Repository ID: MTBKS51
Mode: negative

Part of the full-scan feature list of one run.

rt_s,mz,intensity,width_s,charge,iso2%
356,521.332,4.4e1,6,-,-
356,100.934,1.7e1,6,-,-
357,522.345,1.2e1,4,-,-
357,661.242,1.1e1,4,-,-
357,677.146,2.6e1,3,-,-
357,145.935,1.5e1,3,-,-
358,535.324,7.2e0,7,-,-
359,430.120,3.7e1,7,-,-
359,592.188,3.3e1,2,-,-
360,701.983,2.0e1,6,-,-
360,571.029,5.3e1,5,-,-
360,873.261,5.1e1,5,-,-
360,999.292,4.6e1,5,-,-
360,558.062,3.9e1,3,-,-
360,572.042,3.6e1,7,-,-
360,1061.121,2.6e1,3,-,-
360,290.986,2.4e1,5,-,-
360,536.051,1.8e1,2,-,-
360,593.011,1.8e1,5,-,-
361,518.085,5.5e1,6,-,-
361,474.096,5.5e1,6,-,-
361,580.031,3.1e1,4,-,-
361,1013.132,3.1e1,5,-,-
361,1004.171,2.7e1,3,-,-
361,957.242,2.5e1,4,-,-
361,1025.136,2.3e1,5,-,-
361,1001.286,2.2e1,2,-,-
361,926.194,1.9e1,4,-,-
361,538.037,1.3e1,5,-,-
361,491.961,1.0e1,3,-,-
361,703.980,9.1e0,3,-,-
361,534.033,4.9e1,6,-,-
361,226.878,3.7e1,7,-,-
361,625.025,2.6e1,5,-,-
361,284.888,1.6e1,4,-,-
361,1049.121,9.1e0,4,-,-
361,702.977,6.1e0,5,-,-
362,428.109,5.4e1,8,-,-
362,479.440,4.7e1,5,-,-
362,115.924,2.9e1,18,-,-
362,1105.051,1.9e1,5,-,-
362,594.036,1.2e1,5,-,-
362,691.955,5.0e1,5,-,-
362,152.898,4.1e1,6,-,-
362,1077.085,2.2e1,3,-,-
362,662.993,1.9e1,4,-,-
362,371.112,1.8e1,5,-,-
362,482.780,1.0e1,5,-,-
363,496.098,5.5e1,7,-,-
363,544.090,3.8e1,4,-,-
363,530.029,3.5e1,5,-,-
363,956.204,3.4e1,3,-,-
363,476.334,3.1e1,6,-,-
363,479.353,2.9e1,5,-,-
363,993.156,2.8e1,4,-,-
363,689.958,1.5e1,6,-,-
363,462.101,1.4e1,5,-,-
363,1027.119,1.4e1,5,-,-
363,474.787,1.4e1,4,-,-
363,560.066,2.6e1,3,-,-
363,677.133,2.3e1,5,-,-
364,643.004,2.5e1,5,-,-
364,336.048,1.5e1,4,-,-
365,521.338,2.4e1,4,-,-
366,146.939,1.8e1,6,-,-
366,593.199,9.1e0,6,-,-
367,117.929,1.4e1,5,-,-
367,118.996,9.8e0,6,-,-
367,941.368,6.1e0,4,-,-
367,661.249,5.1e0,3,-,-
367,112.988,7.1e0,6,-,-
368,522.112,3.9e1,6,-,-
368,225.116,2.7e1,6,-,-
368,619.327,2.1e1,4,-,-
368,100.933,1.4e1,10,-,-
368,171.106,1.2e1,6,-,-
369,181.126,1.3e1,3,-,-
369,837.319,8.1e0,5,-,-
369,114.933,6.6e0,4,-,-
370,611.146,1.2e1,2,-,-
370,352.860,1.0e1,6,-,-
371,551.171,2.5e1,4,-,-
371,595.117,1.8e1,7,-,-
372,822.326,2.4e1,4,-,-
372,262.858,1.3e1,8,-,-
372,677.132,1.6e1,5,-,-
372,103.922,1.6e1,10,-,-
372,127.941,8.1e0,6,-,-
373,690.089,2.6e1,7,-,-
373,853.347,1.3e1,5,-,-
373,190.929,1.1e1,5,-,-
373,821.328,5.6e1,7,-,-
373,178.978,1.4e1,5,-,-
373,594.189,1.1e1,3,-,-
373,693.105,1.0e1,5,-,-
373,708.305,4.1e0,3,-,-
373,644.163,3.0e0,3,-,-
374,523.348,1.8e1,6,-,-
374,607.368,1.7e1,6,-,-
374,218.877,1.3e1,6,-,-
374,643.161,4.1e0,5,-,-
374,173.875,1.9e1,5,-,-
375,171.877,6.1e0,7,-,-
376,145.933,1.9e1,21,-,-
376,162.933,5.0e0,5,-,-
376,118.939,7.1e0,5,-,-
376,135.908,5.1e0,4,-,-
377,477.111,1.6e1,4,-,-
377,174.876,9.1e0,5,-,-
377,633.224,3.0e0,3,-,-
377,565.339,1.1e1,3,-,-
377,171.939,5.1e0,4,-,-
378,112.989,9.1e0,3,-,-
378,578.334,8.1e0,4,-,-
378,560.118,4.1e0,5,-,-
379,595.118,2.2e1,3,-,-
379,223.059,1.0e1,4,-,-
379,178.850,4.1e0,3,-,-
379,641.109,2.8e1,4,-,-
379,575.148,5.1e0,4,-,-
380,190.927,1.3e1,3,-,-
380,134.988,1.3e1,11,-,-
381,102.949,4.1e1,19,-,-
381,146.890,3.0e0,4,-,-
382,118.929,5.2e0,4,-,-
383,179.110,2.0e1,8,-,-
383,118.994,1.1e1,4,-,-
383,429.808,8.1e0,4,-,-
383,640.113,5.3e1,6,-,-
383,438.026,2.4e1,4,-,-
383,223.098,9.1e0,5,-,-
383,469.783,6.1e0,5,-,-
384,263.854,3.0e0,4,-,-
385,206.973,2.5e1,3,-,-
385,352.863,1.0e1,5,-,-
385,133.016,7.1e0,6,-,-
385,172.877,6.1e0,4,-,-
385,440.039,5.3e0,5,-,-
385,605.343,3.2e1,8,-,-
385,117.930,1.8e1,11,-,-
385,607.367,7.1e0,4,-,-
385,125.935,5.1e0,6,-,-
385,621.324,4.1e0,4,-,-
386,476.117,3.0e1,4,-,-
386,100.936,2.1e1,16,-,-
386,173.873,1.4e1,9,-,-
386,113.028,3.0e0,6,-,-
387,162.982,1.6e1,5,-,-
387,174.879,1.4e1,6,-,-
387,101.939,1.4e1,3,-,-
387,146.892,5.1e0,5,-,-
387,162.931,4.1e0,4,-,-
387,561.320,1.3e1,3,-,-
387,189.926,5.1e0,5,-,-
387,198.862,4.1e0,3,-,-
388,469.794,4.1e0,5,-,-
388,172.877,8.1e0,3,-,-
388,643.124,6.5e0,3,-,-
389,768.128,1.0e1,4,-,-
389,112.989,8.1e0,4,-,-
389,102.948,3.3e1,4,-,-
389,183.014,1.3e1,7,-,-
390,162.986,1.6e1,6,-,-
391,134.991,1.7e1,3,-,-
391,103.922,1.8e1,11,-,-
391,178.980,1.6e1,3,-,-
391,174.876,1.4e1,5,-,-
392,100.932,1.7e1,7,-,-
392,125.936,6.1e0,5,-,-
392,101.953,1.0e1,3,-,-
393,575.305,8.1e0,6,-,-
393,189.931,7.7e0,6,-,-
393,619.332,7.1e0,8,-,-
393,117.930,1.6e1,4,-,-
394,145.933,1.8e1,7,-,-
394,174.884,1.1e1,6,-,-
395,471.194,3.0e1,4,-,-
395,100.933,2.0e1,13,-,-
395,187.849,8.1e0,4,-,-
395,603.329,2.4e1,3,-,-
396,115.923,3.1e1,32,-,-
396,928.355,3.0e0,5,-,-
397,225.119,1.3e1,3,-,-
397,263.869,9.1e0,6,-,-
397,836.402,4.1e0,5,-,-
397,218.871,1.5e1,8,-,-
397,144.923,1.1e1,4,-,-
397,476.112,9.1e0,5,-,-
398,137.012,3.9e1,15,-,-
398,471.182,2.6e1,4,-,-
398,146.937,2.0e1,4,-,-
398,352.870,1.1e1,5,-,-
398,151.929,7.1e0,2,-,-
398,118.937,6.2e0,5,-,-
398,171.866,5.1e0,5,-,-
398,105.933,4.1e0,4,-,-
398,127.872,3.0e0,5,-,-
399,183.014,1.4e1,5,-,-
399,101.942,1.3e1,7,-,-
400,612.091,6.1e0,5,-,-
